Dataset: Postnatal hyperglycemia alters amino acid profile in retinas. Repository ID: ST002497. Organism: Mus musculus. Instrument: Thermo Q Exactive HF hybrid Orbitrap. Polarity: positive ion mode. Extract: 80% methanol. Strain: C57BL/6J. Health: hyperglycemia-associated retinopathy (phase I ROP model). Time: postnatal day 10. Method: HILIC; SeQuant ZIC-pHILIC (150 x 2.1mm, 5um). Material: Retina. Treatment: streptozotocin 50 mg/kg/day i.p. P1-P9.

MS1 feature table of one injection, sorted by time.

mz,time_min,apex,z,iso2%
136.9499,18.41,4.3e4,-,-
239.9319,18.43,4.5e4,-,-
123.0406,18.46,8.1e4,-,-
144.9275,18.48,5.4e4,-,-
142.9387,18.50,8.4e4,-,-
246.1126,18.50,7.2e4,-,-
325.1602,18.50,5.9e4,1,-
162.9290,18.53,8.3e4,-,-
246.2492,18.53,4.7e4,-,-
137.9839,18.60,1.3e5,-,-
203.9555,18.60,8.0e4,-,-
96.9579,18.60,4.8e4,-,-
106.9720,18.62,4.2e4,-,-
164.9205,18.64,9.1e4,-,-
202.9214,18.71,1.4e5,-,-
168.9460,18.71,1.3e5,-,-
234.9176,18.71,6.4e4,-,-
268.8930,18.71,4.9e4,-,-
297.0406,18.96,4.9e4,-,-
170.0980,18.99,8.3e4,-,-
147.0802,19.01,2.5e5,-,-
231.0689,19.01,1.9e5,-,-
311.0351,19.06,5.5e4,-,-
147.1442,19.08,3.1e5,-,-
170.0980,19.08,1.3e5,-,-
289.0531,19.08,9.3e4,-,-
147.0801,19.10,4.3e5,1,-
112.0761,19.10,5.6e4,-,-
659.8255,19.10,4.2e4,-,-
212.0384,19.10,3.8e4,-,-
147.1455,19.12,3.3e5,1,-
353.1467,19.12,6.3e4,-,-
289.0438,19.12,4.6e4,-,-
337.1818,19.15,1.5e5,1,-
527.2516,19.15,5.8e4,1,-
331.1648,19.17,6.8e4,-,-
192.0797,19.17,5.7e4,-,-
230.0954,19.17,5.3e4,-,-
185.0685,19.17,5.2e4,-,-
84.0950,19.17,4.1e4,-,-
